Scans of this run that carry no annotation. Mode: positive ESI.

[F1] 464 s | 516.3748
{"ms2": [[171.106, 112], [189.020, 100], [191.890, 96], [245.136, 148], [254.146, 104], [301.224, 96], [313.272, 284], [384.230, 156], [392.752, 156], [395.220, 236], [481.349, 124], [481.417, 104], [483.362, 212], [483.395, 108], [484.368, 108], [495.355, 96], [496.364, 132], [496.863, 104], [499.362, 104], [504.872, 448], [505.374, 724], [505.877, 188], [507.350, 580], [507.852, 260], [508.351, 164], [513.385, 700], [513.886, 1000], [514.361, 428]]}

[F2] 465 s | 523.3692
{"ms2": [[119.083, 500], [121.107, 375], [125.098, 732], [133.086, 375], [141.088, 464], [143.111, 910], [147.118, 375], [167.106, 410], [189.127, 410], [211.098, 464], [211.132, 393], [248.150, 429], [255.234, 429], [268.120, 375], [284.140, 429], [288.207, 393], [309.276, 964], [313.275, 464], [315.271, 393], [383.319, 393], [443.330, 375], [463.363, 375], [481.375, 429], [489.357, 910], [491.335, 375], [507.382, 536], [521.213, 500], [521.344, 1000]]}

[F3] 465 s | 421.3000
{"ms2": [[91.050, 167], [108.085, 175], [133.083, 211], [133.979, 228], [135.118, 219], [149.131, 211], [166.091, 175], [175.113, 228], [189.169, 140], [195.124, 421], [202.026, 184], [215.181, 202], [267.211, 167], [287.256, 167], [297.269, 202], [309.261, 167], [339.286, 193], [340.174, 184], [381.205, 254], [382.094, 228], [383.222, 175], [384.331, 114], [400.315, 175], [405.358, 1000], [406.368, 254], [407.358, 237], [419.293, 211]]}

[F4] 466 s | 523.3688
{"ms2": [[107.086, 190], [119.085, 204], [127.073, 169], [127.111, 289], [135.078, 169], [143.106, 282], [147.113, 176], [149.027, 169], [149.135, 169], [159.107, 183], [177.134, 176], [193.157, 190], [211.094, 641], [229.196, 204], [257.256, 190], [309.280, 1000], [310.284, 444], [313.276, 246], [314.278, 345], [425.333, 190], [485.263, 190], [503.389, 183], [507.365, 225], [507.424, 211], [510.400, 176], [521.214, 317], [521.348, 775], [521.489, 176]]}

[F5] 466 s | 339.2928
{"ms2": [[93.072, 115], [118.976, 85], [142.131, 81], [143.088, 85], [157.017, 81], [163.078, 94], [183.028, 107], [189.001, 85], [201.086, 85], [295.154, 107], [321.212, 68], [337.104, 1000], [337.160, 60]]}

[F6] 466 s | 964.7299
{"ms2": [[133.086, 46], [145.054, 25], [198.111, 28], [216.025, 28], [229.137, 24], [233.072, 31], [249.147, 28], [286.193, 23], [307.119, 23], [324.331, 24], [332.177, 23], [343.011, 23], [351.200, 27], [366.205, 24], [387.096, 24], [440.354, 30], [465.318, 28], [479.321, 25], [482.377, 24], [513.358, 34], [519.382, 24], [523.358, 59], [529.271, 34], [545.339, 37], [947.672, 51], [948.695, 30], [962.594, 33], [964.716, 1000]]}

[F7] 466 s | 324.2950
{"ms2": [[95.087, 164], [97.101, 104], [101.059, 92], [113.096, 100], [121.100, 100], [125.099, 104], [126.994, 124], [129.090, 276], [139.117, 140], [143.107, 164], [149.134, 136], [152.052, 104], [153.126, 292], [163.148, 260], [167.145, 284], [177.163, 312], [178.167, 128], [179.178, 96], [181.198, 148], [191.175, 136], [195.172, 208], [199.172, 100], [206.199, 132], [209.193, 92], [247.242, 872], [265.252, 1000], [266.250, 132], [283.262, 188]]}

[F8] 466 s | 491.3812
{"ms2": [[93.069, 134], [97.061, 128], [102.069, 145], [107.091, 140], [122.109, 134], [133.085, 326], [133.108, 151], [135.113, 140], [175.143, 198], [191.186, 151], [233.175, 221], [257.226, 140], [281.230, 145], [291.223, 134], [370.734, 203], [439.360, 169], [453.252, 134], [455.349, 140], [457.370, 256], [475.371, 174], [482.862, 1000], [482.950, 140], [483.365, 634], [484.931, 151], [485.343, 215], [485.840, 227], [486.348, 233], [489.354, 413]]}

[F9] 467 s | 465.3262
{"ms2": [[95.086, 34], [134.087, 43], [141.163, 52], [155.102, 57], [161.109, 34], [177.113, 120], [199.126, 60], [215.178, 35], [221.139, 46], [232.129, 39], [295.698, 43], [313.274, 53], [313.311, 43], [336.181, 63], [337.179, 43], [339.216, 36], [340.218, 41], [348.718, 55], [383.312, 87], [384.315, 39], [407.329, 117], [408.329, 101], [421.356, 45], [437.227, 34], [449.376, 52], [460.852, 43], [463.339, 46], [465.319, 1000]]}

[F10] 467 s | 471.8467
{"ms2": [[133.086, 179], [137.013, 89], [177.109, 162], [188.105, 75], [188.130, 101], [227.104, 75], [229.152, 75], [243.149, 89], [252.172, 87], [277.146, 98], [313.310, 78], [334.191, 87], [340.214, 198], [340.711, 112], [348.731, 246], [351.199, 251], [362.226, 75], [432.278, 89], [457.244, 87], [457.319, 89], [460.849, 575], [461.347, 419], [461.856, 262], [463.323, 1000], [463.829, 265], [464.324, 112], [469.365, 168], [469.863, 279]]}

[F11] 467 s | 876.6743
{"ms2": [[117.092, 182], [118.093, 139], [132.101, 153], [133.086, 357], [161.119, 161], [177.116, 175], [183.095, 161], [203.107, 168], [223.151, 168], [241.132, 146], [268.117, 153], [305.063, 197], [309.192, 153], [310.169, 146], [347.184, 182], [357.337, 175], [378.171, 175], [485.287, 219], [529.267, 146], [532.275, 161], [577.319, 146], [859.638, 1000], [860.641, 445], [861.660, 241], [864.564, 146], [867.583, 153], [874.615, 212], [874.871, 190]]}

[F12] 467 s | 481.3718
{"ms2": [[107.085, 269], [121.096, 226], [123.117, 247], [124.118, 226], [125.099, 495], [136.116, 226], [142.950, 226], [149.131, 247], [169.200, 258], [177.107, 226], [190.118, 312], [199.123, 269], [200.134, 226], [209.898, 226], [213.211, 237], [227.197, 226], [240.237, 237], [265.169, 280], [297.214, 226], [308.315, 226], [327.232, 247], [339.221, 226], [340.218, 237], [352.744, 247], [439.125, 366], [444.368, 237], [463.369, 258], [479.342, 1000]]}

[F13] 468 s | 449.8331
{"ms2": [[133.087, 262], [141.125, 93], [155.097, 130], [166.098, 90], [177.113, 150], [199.125, 103], [232.130, 90], [254.146, 206], [265.166, 86], [311.261, 83], [313.312, 183], [318.195, 146], [322.246, 90], [326.707, 186], [329.188, 289], [363.789, 106], [408.374, 90], [430.320, 110], [431.316, 103], [438.833, 764], [439.335, 562], [439.831, 498], [441.315, 1000], [441.814, 385], [442.315, 169], [442.815, 143], [447.347, 259], [447.845, 133]]}

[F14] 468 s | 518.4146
{"ms2": [[97.102, 76], [107.085, 83], [125.097, 76], [149.131, 76], [153.130, 83], [207.136, 83], [215.130, 83], [227.127, 734], [228.127, 183], [233.121, 83], [239.185, 83], [243.117, 128], [245.138, 1000], [246.141, 110], [251.156, 83], [309.272, 86], [313.274, 538], [314.278, 159], [315.280, 217], [394.892, 79], [403.256, 76], [416.125, 76], [481.354, 124], [483.366, 424], [484.367, 83], [515.375, 103], [516.357, 100], [516.412, 110]]}

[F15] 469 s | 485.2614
{"ms2": [[125.097, 88], [131.084, 50], [142.941, 88], [143.112, 53], [171.101, 149], [190.119, 64], [195.123, 53], [196.060, 50], [203.183, 58], [209.080, 53], [225.166, 56], [227.127, 109], [239.228, 50], [299.240, 61], [361.324, 50], [362.338, 50], [385.308, 50], [398.309, 56], [399.289, 56], [405.296, 50], [406.396, 56], [445.359, 53], [456.789, 61], [465.268, 56], [470.358, 50], [471.341, 66], [482.367, 247], [483.372, 1000]]}

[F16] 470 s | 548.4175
{"ms2": [[109.102, 263], [125.099, 293], [133.086, 232], [191.147, 222], [209.077, 232], [211.097, 212], [243.168, 222], [265.250, 263], [269.248, 263], [327.177, 212], [365.199, 212], [383.314, 323], [394.299, 263], [466.412, 455], [471.368, 777], [472.381, 222], [529.563, 232], [532.371, 242], [537.373, 222], [539.506, 424], [539.897, 1000], [540.399, 515], [542.370, 273], [542.867, 222], [543.915, 253], [545.340, 656], [545.391, 344], [546.364, 505]]}

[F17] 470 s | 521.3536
{"ms2": [[107.087, 126], [121.102, 142], [125.095, 126], [127.077, 132], [133.086, 142], [135.119, 153], [175.158, 216], [181.091, 126], [185.115, 253], [199.126, 147], [209.072, 126], [217.201, 137], [221.184, 121], [223.062, 121], [227.131, 511], [228.132, 242], [245.139, 700], [246.148, 184], [267.216, 121], [283.174, 200], [313.271, 153], [314.275, 200], [479.241, 311], [483.365, 1000], [484.376, 400], [485.376, 195], [489.355, 142], [507.434, 189]]}

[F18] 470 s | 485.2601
{"ms2": [[96.088, 38], [111.071, 44], [125.096, 84], [133.021, 42], [141.111, 38], [142.938, 58], [169.083, 38], [171.104, 87], [185.849, 46], [189.112, 106], [198.235, 42], [215.132, 38], [227.128, 126], [235.098, 44], [239.241, 75], [271.192, 46], [285.245, 47], [297.279, 38], [299.274, 40], [339.276, 40], [406.388, 51], [465.273, 69], [476.383, 49], [481.369, 42], [482.369, 297], [482.727, 47], [483.370, 1000], [483.472, 64]]}

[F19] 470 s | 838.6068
{"ms2": [[117.086, 130], [133.088, 118], [142.936, 136], [177.097, 154], [269.251, 142], [270.708, 118], [295.076, 118], [296.266, 154], [309.227, 124], [311.224, 201], [323.180, 124], [384.321, 118], [398.277, 118], [479.236, 177], [481.359, 130], [485.251, 1000], [523.355, 201], [524.364, 183], [529.357, 231], [563.101, 142], [571.351, 154], [767.496, 130], [817.613, 225], [834.638, 704], [835.646, 615], [836.647, 148], [836.695, 124], [836.755, 148]]}

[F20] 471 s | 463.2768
{"ms2": [[101.096, 57], [115.111, 125], [117.094, 62], [150.097, 30], [173.154, 149], [174.157, 56], [175.130, 43], [185.135, 50], [214.155, 76], [223.064, 44], [231.194, 129], [233.176, 95], [239.148, 33], [289.237, 63], [292.216, 47], [297.274, 35], [361.331, 37], [383.313, 1000], [384.315, 341], [385.327, 38], [425.342, 34], [448.351, 37]]}

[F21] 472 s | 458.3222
{"ms2": [[90.968, 49], [91.053, 49], [98.070, 47], [103.056, 60], [115.113, 77], [117.090, 66], [124.143, 47], [131.085, 49], [132.090, 62], [143.107, 49], [151.097, 224], [162.138, 55], [173.154, 134], [174.107, 53], [174.158, 81], [187.150, 60], [208.147, 53], [219.204, 49], [231.057, 62], [259.150, 55], [285.255, 60], [289.240, 92], [297.283, 60], [299.257, 60], [361.331, 1000], [362.335, 273], [425.327, 79], [456.334, 64]]}

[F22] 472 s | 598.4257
{"ms2": [[99.047, 42], [112.121, 44], [133.086, 86], [151.107, 52], [155.072, 46], [179.132, 48], [291.212, 48], [299.156, 48], [311.294, 1000], [312.301, 231], [320.238, 70], [337.696, 54], [365.794, 44], [395.374, 46], [420.239, 48], [456.249, 76], [456.819, 44], [479.257, 44], [492.332, 44], [516.139, 46], [547.286, 56], [576.269, 44], [589.897, 231], [590.403, 74], [590.900, 97], [592.876, 80], [595.350, 54], [595.426, 50]]}

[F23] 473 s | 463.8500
{"ms2": [[115.112, 411], [117.090, 94], [133.088, 105], [173.155, 522], [174.158, 159], [175.138, 185], [185.137, 134], [212.182, 116], [214.157, 261], [231.193, 177], [233.173, 167], [243.178, 419], [272.197, 245], [287.186, 113], [298.742, 91], [299.243, 102], [301.218, 121], [330.242, 94], [383.313, 1000], [384.315, 285], [385.317, 159], [445.378, 102], [452.848, 503], [453.354, 277], [455.329, 978], [455.830, 471], [456.328, 204], [456.840, 99]]}

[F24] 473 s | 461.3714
{"ms2": [[98.031, 121], [115.113, 237], [117.088, 148], [147.116, 132], [173.155, 692], [214.154, 156], [231.195, 241], [232.198, 206], [243.178, 269], [269.720, 140], [272.193, 249], [292.231, 109], [330.241, 171], [347.282, 121], [361.334, 323], [362.334, 171], [363.340, 132], [378.356, 136], [383.314, 1000], [405.323, 195], [441.376, 179], [452.850, 658], [453.351, 416], [453.851, 218], [455.331, 669], [455.829, 237], [456.328, 222], [459.378, 234]]}

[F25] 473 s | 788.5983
{"ms2": [[124.090, 117], [128.083, 87], [133.083, 91], [139.076, 80], [169.195, 76], [177.111, 80], [205.089, 72], [221.142, 72], [273.144, 87], [277.194, 80], [350.977, 106], [365.129, 95], [395.271, 76], [425.343, 61], [449.331, 76], [547.384, 83], [627.899, 80], [652.395, 76], [653.864, 83], [705.518, 57], [706.498, 68], [721.217, 72], [755.542, 72], [770.540, 72], [771.583, 151], [772.584, 53], [786.539, 57], [788.607, 1000]]}

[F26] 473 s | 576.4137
{"ms2": [[77.068, 49], [99.979, 57], [111.042, 46], [129.055, 51], [133.085, 117], [137.134, 42], [177.113, 42], [230.119, 51], [289.159, 49], [311.295, 1000], [312.299, 289], [434.770, 46], [449.307, 44], [523.309, 57], [529.407, 53], [567.889, 218], [568.389, 210], [568.890, 232], [570.361, 65], [570.860, 85], [573.309, 55], [573.371, 79], [573.411, 71], [573.918, 69], [574.311, 57], [574.367, 44], [574.435, 71], [574.886, 46]]}

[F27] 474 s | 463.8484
{"ms2": [[115.113, 498], [173.155, 388], [185.133, 192], [214.155, 563], [231.197, 208], [232.206, 143], [243.149, 124], [243.178, 577], [269.714, 147], [272.197, 153], [272.701, 147], [298.745, 179], [301.220, 228], [383.313, 704], [384.315, 241], [444.837, 124], [445.366, 130], [452.854, 463], [453.353, 202], [453.853, 150], [454.344, 140], [454.822, 117], [455.326, 521], [455.829, 352], [456.333, 143], [456.825, 121], [461.360, 248], [463.842, 1000]]}

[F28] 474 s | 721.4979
{"ms2": [[141.130, 34], [175.130, 29], [190.085, 32], [196.974, 34], [199.134, 59], [209.155, 37], [233.171, 29], [259.118, 49], [281.223, 35], [341.224, 34], [397.230, 35], [437.281, 32], [460.297, 32], [538.822, 35], [551.368, 34], [561.404, 32], [569.872, 32], [576.421, 34], [639.173, 32], [718.454, 32], [719.501, 49], [721.487, 1000]]}

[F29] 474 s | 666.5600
{"ms2": [[133.093, 93], [145.123, 1000], [146.126, 249], [147.130, 110], [152.103, 114], [175.134, 97], [217.180, 236], [218.185, 135], [254.136, 93], [276.152, 89], [289.236, 519], [290.247, 105], [292.850, 122], [311.292, 211], [345.320, 110], [361.296, 219], [422.729, 101], [433.360, 89], [434.355, 101], [438.725, 97], [505.410, 135], [600.418, 89], [649.522, 287], [660.121, 127], [660.785, 93], [662.481, 435], [663.490, 713], [664.489, 253]]}

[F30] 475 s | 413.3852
{"ms2": [[105.072, 480], [119.089, 155], [129.068, 223], [130.075, 142], [131.081, 331], [145.104, 263], [155.109, 162], [161.134, 182], [178.091, 135], [185.126, 135], [200.154, 149], [202.163, 149], [203.138, 155], [212.156, 135], [213.164, 324], [219.174, 209], [224.985, 142], [241.204, 149], [245.194, 257], [255.212, 142], [259.239, 149], [275.040, 142], [297.260, 182], [311.275, 142], [395.367, 1000], [396.378, 412], [411.308, 284], [411.401, 162]]}

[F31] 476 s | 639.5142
{"ms2": [[125.132, 78], [133.086, 1000], [134.089, 135], [155.183, 64], [177.113, 413], [178.117, 80], [221.137, 266], [225.256, 174], [239.141, 64], [265.163, 193], [269.284, 83], [283.173, 80], [309.191, 197], [313.308, 355], [314.313, 147], [327.200, 69], [330.241, 67], [353.211, 76], [357.334, 255], [371.226, 163], [392.702, 64], [415.251, 479], [416.254, 96], [445.380, 80], [551.451, 106], [559.417, 78], [595.483, 119], [636.458, 71]]}

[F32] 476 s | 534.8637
{"ms2": [[109.105, 119], [113.056, 67], [135.114, 70], [151.151, 74], [161.131, 74], [171.140, 119], [177.112, 90], [209.129, 99], [225.166, 70], [241.141, 122], [259.147, 125], [260.117, 77], [263.153, 103], [277.210, 87], [311.295, 1000], [312.296, 244], [316.223, 74], [393.759, 87], [494.323, 128], [523.864, 353], [524.359, 237], [524.868, 189], [526.341, 298], [526.843, 321], [527.341, 138], [531.408, 93], [532.379, 721], [532.881, 170]]}

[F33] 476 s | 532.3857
{"ms2": [[99.047, 69], [111.044, 72], [122.067, 72], [142.940, 135], [143.107, 66], [161.094, 72], [181.051, 66], [259.161, 99], [311.294, 1000], [312.298, 258], [313.287, 69], [367.172, 90], [391.200, 78], [435.238, 72], [481.395, 72], [490.423, 72], [500.335, 72], [523.868, 392], [524.374, 362], [524.868, 114], [526.345, 231], [526.840, 114], [527.344, 114], [529.280, 386], [529.352, 180], [530.282, 344], [530.348, 99], [530.408, 126]]}

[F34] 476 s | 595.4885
{"ms2": [[100.122, 89], [127.150, 89], [131.068, 132], [133.086, 614], [134.092, 132], [148.121, 79], [155.176, 79], [177.112, 454], [199.131, 75], [215.181, 75], [221.137, 246], [222.146, 121], [269.285, 200], [283.174, 114], [304.258, 79], [311.295, 121], [313.311, 461], [314.278, 86], [314.311, 100], [327.201, 125], [357.339, 218], [358.343, 118], [365.136, 79], [371.227, 179], [515.392, 146], [530.286, 82], [577.455, 79], [595.480, 1000]]}

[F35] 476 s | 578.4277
{"ms2": [[97.102, 74], [117.078, 74], [123.117, 125], [133.088, 122], [195.119, 78], [199.135, 115], [221.138, 78], [223.130, 74], [245.122, 81], [269.176, 74], [284.232, 74], [305.157, 78], [311.295, 1000], [312.297, 199], [314.303, 78], [323.151, 74], [335.278, 78], [407.318, 78], [569.910, 193], [570.908, 84], [572.389, 78], [572.877, 149], [573.398, 81], [575.303, 91], [575.431, 139], [576.319, 108], [576.481, 112], [578.419, 747]]}

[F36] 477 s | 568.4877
{"ms2": [[133.087, 173], [134.090, 35], [177.114, 102], [221.139, 64], [239.149, 36], [265.164, 55], [313.312, 88], [314.312, 30], [327.202, 197], [328.206, 38], [357.337, 89], [551.451, 1000], [552.454, 312], [553.456, 71]]}

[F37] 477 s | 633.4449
{"ms2": [[133.086, 204], [137.095, 194], [141.112, 214], [145.119, 262], [154.036, 204], [168.108, 184], [189.044, 214], [199.128, 204], [208.115, 184], [212.176, 184], [215.027, 194], [233.181, 184], [245.065, 214], [275.168, 194], [289.275, 194], [335.169, 204], [335.216, 184], [349.195, 194], [359.298, 243], [369.308, 184], [457.350, 184], [565.410, 194], [595.837, 184], [614.401, 194], [620.384, 204], [630.791, 243], [631.465, 1000], [631.895, 253]]}

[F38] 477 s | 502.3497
{"ms2": [[131.075, 35], [177.114, 51], [195.122, 127], [209.126, 30], [299.293, 42], [305.181, 32], [311.258, 36], [311.293, 37], [343.313, 30], [405.357, 1000], [406.360, 316], [407.365, 56], [422.382, 82], [465.355, 39], [482.395, 36], [485.351, 31], [499.299, 34], [499.378, 51], [500.373, 34]]}

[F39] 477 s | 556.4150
{"ms2": [[107.965, 60], [132.074, 54], [133.086, 117], [161.096, 57], [177.110, 54], [181.115, 60], [208.135, 63], [265.260, 57], [298.089, 60], [311.294, 1000], [312.299, 284], [313.294, 95], [327.202, 54], [421.257, 60], [439.316, 57], [465.412, 60], [477.217, 57], [513.342, 57], [519.228, 57], [546.319, 60], [547.892, 287], [548.394, 95], [548.890, 129], [549.389, 72], [550.379, 129], [553.459, 83], [554.383, 126], [554.431, 132]]}

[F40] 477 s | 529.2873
{"ms2": [[142.941, 1000], [143.107, 650], [157.120, 525], [161.096, 525], [175.061, 600], [175.134, 550], [199.100, 625], [203.143, 525], [213.168, 575], [229.143, 925], [257.226, 550], [259.159, 850], [287.203, 575], [311.300, 925], [331.228, 600], [379.785, 625], [390.298, 625], [423.256, 525], [431.278, 575], [439.287, 575], [441.252, 550], [450.411, 800], [493.331, 600], [497.360, 525], [509.424, 600], [515.402, 625], [527.314, 525], [527.395, 550]]}

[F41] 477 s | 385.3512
{"ms2": [[117.074, 89], [119.084, 125], [127.077, 117], [130.077, 89], [131.087, 113], [135.116, 121], [145.104, 129], [146.105, 93], [147.119, 97], [159.118, 403], [161.135, 93], [163.149, 89], [171.103, 93], [177.125, 137], [177.161, 109], [184.124, 89], [200.145, 85], [213.162, 85], [231.177, 113], [241.194, 121], [247.253, 93], [255.212, 153], [259.236, 89], [261.221, 89], [327.310, 93], [367.333, 1000], [368.341, 113], [383.330, 145]]}

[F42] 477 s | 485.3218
{"ms2": [[97.102, 63], [123.115, 83], [133.085, 149], [144.076, 76], [177.113, 83], [178.115, 83], [193.117, 79], [195.123, 440], [202.153, 63], [206.107, 76], [211.135, 70], [224.094, 96], [260.213, 66], [275.082, 106], [309.052, 66], [311.233, 73], [311.293, 113], [366.353, 83], [405.358, 1000], [406.083, 66], [406.362, 430], [407.367, 126], [419.310, 73], [447.160, 73], [451.332, 89], [482.375, 126], [483.370, 76], [485.317, 96]]}

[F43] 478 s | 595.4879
{"ms2": [[117.095, 116], [133.087, 596], [155.194, 120], [173.091, 107], [177.113, 493], [219.022, 111], [221.137, 204], [225.062, 107], [265.171, 276], [266.167, 164], [269.285, 111], [283.185, 107], [284.180, 116], [311.296, 133], [313.309, 316], [314.304, 116], [327.203, 236], [357.338, 369], [371.228, 324], [428.356, 160], [515.394, 284], [541.227, 142], [551.448, 316], [552.451, 231], [553.452, 147], [561.399, 151], [593.417, 124], [595.482, 1000]]}

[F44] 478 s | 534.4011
{"ms2": [[133.089, 78], [157.124, 82], [195.151, 43], [198.165, 43], [252.169, 49], [277.111, 43], [293.194, 49], [299.735, 45], [311.237, 51], [311.296, 1000], [312.296, 206], [322.726, 43], [336.329, 49], [366.265, 53], [406.360, 45], [451.409, 55], [525.286, 47], [525.880, 274], [526.055, 45], [526.379, 178], [526.881, 180], [528.353, 139], [531.365, 45], [531.413, 157], [532.286, 65], [532.397, 47], [532.428, 112], [532.536, 47]]}

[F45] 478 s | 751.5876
{"ms2": [[99.077, 276], [115.077, 276], [115.113, 793], [117.090, 954], [118.100, 287], [173.155, 1000], [174.157, 620], [175.133, 322], [231.197, 264], [241.200, 310], [307.185, 264], [327.753, 276], [365.138, 368], [392.820, 276], [529.280, 333], [743.067, 333], [743.555, 931], [748.528, 333], [749.411, 333], [749.528, 264]]}

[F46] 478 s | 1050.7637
{"ms2": [[157.119, 78], [265.072, 86], [311.295, 1000], [312.300, 338], [375.007, 86], [393.234, 82], [427.325, 119], [444.160, 93], [461.274, 100], [494.252, 74], [497.333, 86], [524.269, 89], [529.279, 145], [545.240, 126], [547.407, 82], [591.338, 74], [715.611, 78], [743.377, 74], [905.598, 78], [919.574, 82], [967.522, 82], [1033.722, 78], [1034.725, 82], [1036.115, 93], [1047.714, 78], [1048.518, 138], [1048.623, 145], [1048.696, 86]]}

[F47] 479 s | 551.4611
{"ms2": [[97.099, 144], [127.144, 104], [131.069, 97], [133.087, 1000], [134.090, 117], [141.164, 119], [155.174, 97], [161.116, 94], [177.113, 563], [221.140, 273], [225.255, 288], [239.148, 136], [265.167, 231], [269.281, 114], [283.172, 129], [311.291, 104], [313.313, 208], [314.315, 119], [327.202, 561], [328.206, 169], [357.334, 328], [358.341, 124], [419.368, 122], [427.347, 92], [507.423, 253], [508.431, 186], [527.992, 99], [548.376, 117]]}

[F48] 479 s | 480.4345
{"ms2": [[89.063, 32], [127.147, 38], [133.087, 164], [134.090, 32], [177.113, 101], [196.171, 35], [221.135, 47], [225.259, 50], [239.149, 297], [240.153, 86], [241.228, 36], [269.285, 56], [297.228, 35], [306.207, 33], [313.306, 59], [340.204, 39], [357.336, 41], [358.336, 39], [370.337, 39], [419.379, 36], [420.382, 51], [463.327, 35], [463.401, 1000], [464.402, 213], [465.408, 59], [466.393, 33], [478.238, 41], [478.371, 45]]}

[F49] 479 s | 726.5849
{"ms2": [[95.087, 142], [97.105, 135], [109.100, 142], [123.115, 135], [131.073, 135], [133.084, 189], [162.097, 149], [175.100, 142], [177.112, 149], [205.109, 203], [221.137, 331], [239.157, 162], [251.172, 209], [265.158, 155], [270.221, 176], [295.305, 155], [347.210, 169], [365.139, 264], [459.279, 142], [472.244, 142], [708.513, 142], [709.546, 1000], [710.547, 696], [711.562, 223], [712.546, 155], [718.022, 149], [723.546, 149], [724.435, 176]]}

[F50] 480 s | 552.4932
{"ms2": [[133.087, 429], [133.975, 135], [151.092, 118], [155.181, 218], [173.159, 118], [177.111, 147], [222.146, 124], [262.270, 129], [263.188, 147], [263.266, 153], [266.212, 153], [278.187, 118], [284.177, 118], [313.318, 188], [327.206, 206], [328.199, 182], [357.343, 118], [381.756, 124], [419.370, 147], [427.338, 277], [427.809, 141], [463.390, 124], [471.365, 194], [507.425, 1000], [508.297, 129], [508.429, 135], [517.327, 124], [536.993, 159]]}

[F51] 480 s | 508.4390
{"ms2": [[117.091, 78], [127.146, 82], [133.087, 753], [134.090, 98], [135.100, 71], [141.165, 73], [155.181, 118], [177.114, 398], [178.114, 87], [183.208, 71], [221.138, 180], [225.260, 162], [239.151, 220], [269.282, 73], [283.176, 795], [284.182, 147], [311.292, 138], [313.309, 324], [314.317, 138], [357.340, 84], [397.270, 78], [419.372, 71], [427.340, 1000], [428.341, 227], [429.347, 91], [463.398, 240], [464.405, 284], [506.355, 71]]}

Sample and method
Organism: Homo sapiens
MS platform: maXis
Material: skin swab
Title: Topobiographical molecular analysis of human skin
